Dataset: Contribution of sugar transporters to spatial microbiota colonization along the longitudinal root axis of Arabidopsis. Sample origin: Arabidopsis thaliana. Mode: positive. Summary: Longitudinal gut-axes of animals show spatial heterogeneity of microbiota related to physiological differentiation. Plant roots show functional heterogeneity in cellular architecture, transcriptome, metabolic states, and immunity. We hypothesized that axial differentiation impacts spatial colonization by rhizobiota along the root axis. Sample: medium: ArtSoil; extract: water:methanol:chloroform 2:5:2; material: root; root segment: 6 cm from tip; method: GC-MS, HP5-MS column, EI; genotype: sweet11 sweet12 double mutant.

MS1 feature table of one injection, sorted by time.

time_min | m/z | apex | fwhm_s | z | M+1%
23.93 | 251.0 | 1.9e3 | 12 | - | -
23.93 | 250.1 | 1.8e3 | 2 | - | -
23.93 | 180.0 | 1.5e3 | 3 | - | -
23.93 | 138.1 | 1.4e3 | 3 | - | -
23.93 | 236.1 | 1.4e3 | 2 | - | -
23.93 | 340.2 | 1.3e3 | 3 | - | -
23.93 | 370.3 | 1.3e3 | 2 | - | -
23.93 | 150.1 | 2.9e3 | 3 | - | -
24.01 | 215.1 | 1.6e3 | 3 | - | -
24.37 | 221.0 | 5.4e3 | 18 | - | -
24.37 | 295.0 | 2.1e3 | 7 | - | -
24.38 | 369.1 | 1.3e3 | 5 | - | -
24.39 | 415.0 | 1.3e3 | 11 | - | -
24.41 | 484.4 | 1.6e3 | 3 | 1 | 40
24.42 | 431.0 | 1.3e3 | 9 | - | -
24.43 | 97.0 | 2.4e3 | 6 | - | -
24.43 | 206.0 | 1.5e3 | 1 | - | -
24.48 | 82.0 | 1.3e3 | 10 | - | -
24.66 | 156.9 | 1.6e3 | 2 | - | -
24.66 | 257.0 | 1.4e3 | 8 | - | -
24.67 | 415.0 | 1.8e3 | 5 | - | -
24.67 | 230.0 | 1.5e3 | 3 | - | -
24.67 | 355.1 | 1.1e4 | 4 | 1 | 37
24.67 | 205.1 | 4.3e3 | 4 | - | -
24.67 | 319.1 | 2.6e3 | 3 | - | -
24.67 | 503.1 | 2.4e3 | 3 | - | -
24.67 | 223.0 | 2.2e3 | 4 | - | -
24.67 | 296.0 | 1.5e3 | 3 | - | -
24.67 | 155.0 | 1.4e3 | 5 | - | -
24.67 | 429.1 | 7.1e3 | 3 | 1 | 45
24.67 | 129.0 | 5.6e3 | 4 | - | -
24.67 | 222.0 | 3.5e3 | 3 | - | -
24.67 | 431.1 | 2.1e3 | 4 | 1 | 41
24.67 | 369.1 | 2.1e3 | 3 | 1 | 35
24.67 | 504.1 | 1.3e3 | 3 | - | -
24.68 | 451.2 | 4.9e3 | 3 | 1 | 36
24.68 | 169.0 | 4.8e3 | 3 | 1 | 20
24.68 | 295.1 | 4.0e3 | 3 | - | -
24.68 | 206.1 | 2.2e3 | 4 | - | -
24.68 | 401.0 | 1.3e3 | 4 | 1 | 41
24.68 | 245.0 | 1.3e3 | 3 | - | -
24.68 | 271.1 | 4.7e3 | 3 | 1 | 27
24.68 | 229.0 | 1.4e3 | 3 | - | -
24.68 | 437.2 | 6.1e3 | 3 | 1 | 44
24.68 | 243.1 | 3.8e3 | 3 | 1 | 27
24.68 | 305.1 | 1.5e3 | 4 | - | -
24.68 | 145.0 | 1.4e3 | 4 | - | -
24.69 | 231.0 | 1.7e3 | 4 | - | -
24.69 | 189.0 | 1.9e3 | 7 | - | -
24.69 | 157.0 | 1.9e3 | 4 | - | -
24.70 | 121.0 | 1.3e3 | 5 | - | -
24.77 | 206.0 | 1.4e3 | 3 | - | -
24.83 | 156.0 | 2.4e3 | 42 | - | -
24.93 | 97.0 | 2.7e3 | 29 | - | -
24.94 | 238.1 | 2.0e3 | 3 | - | -
24.94 | 236.1 | 3.6e3 | 3 | - | -
24.95 | 219.0 | 4.2e3 | 3 | - | -
24.95 | 179.0 | 3.7e3 | 3 | - | -
24.95 | 71.1 | 3.2e3 | 4 | - | -
24.95 | 488.4 | 2.1e3 | 3 | 1 | 45
24.95 | 85.0 | 2.2e3 | 6 | - | -
24.95 | 237.0 | 1.7e3 | 3 | - | -
24.95 | 239.0 | 1.6e3 | 6 | - | -
24.96 | 99.0 | 1.3e3 | 7 | - | -
24.99 | 97.0 | 2.5e3 | 11 | - | -
25.06 | 111.0 | 1.4e3 | 15 | - | -
25.18 | 179.0 | 1.3e3 | 2 | - | -
25.26 | 66.1 | 1.6e3 | 3 | - | -
25.40 | 97.0 | 2.3e3 | 34 | - | -
25.46 | 145.0 | 1.7e3 | 8 | - | -
25.47 | 313.0 | 1.4e3 | 16 | - | -
25.48 | 129.0 | 5.0e3 | 10 | - | -
25.48 | 93.0 | 1.4e3 | 10 | - | -
25.49 | 385.2 | 1.3e3 | 6 | - | -
25.77 | 82.0 | 1.4e3 | 25 | - | -
25.82 | 356.0 | 3.0e3 | 4 | - | -
25.83 | 355.1 | 7.8e3 | 4 | - | -
25.83 | 222.0 | 2.4e3 | 3 | - | -
25.83 | 357.0 | 2.0e3 | 3 | 1 | 39
25.83 | 503.1 | 1.7e3 | 4 | - | -
25.83 | 223.0 | 1.6e3 | 5 | - | -
25.84 | 221.1 | 8.7e3 | 4 | - | -
25.84 | 295.1 | 2.8e3 | 3 | - | -
25.84 | 429.1 | 4.9e3 | 4 | - | -
25.84 | 431.1 | 1.7e3 | 3 | - | -
25.85 | 369.1 | 1.6e3 | 3 | - | -
25.85 | 430.1 | 2.5e3 | 3 | - | -
25.85 | 415.0 | 1.3e3 | 6 | - | -
25.89 | 97.0 | 2.7e3 | 19 | - | -
25.93 | 175.1 | 2.8e3 | 6 | - | -
25.93 | 316.2 | 6.3e3 | 3 | - | -
25.94 | 206.0 | 1.3e3 | 2 | - | -
25.99 | 88.9 | 1.3e3 | 24 | - | -
26.35 | 97.0 | 2.3e3 | 31 | - | -
26.55 | 219.0 | 3.6e3 | 4 | 1 | 22
26.55 | 307.1 | 1.4e3 | 3 | - | -
26.56 | 576.4 | 2.3e3 | 3 | 1 | 52
26.56 | 71.0 | 2.0e3 | 5 | - | -
26.68 | 183.1 | 2.0e3 | 3 | - | -
26.79 | 96.9 | 2.2e3 | 23 | - | -
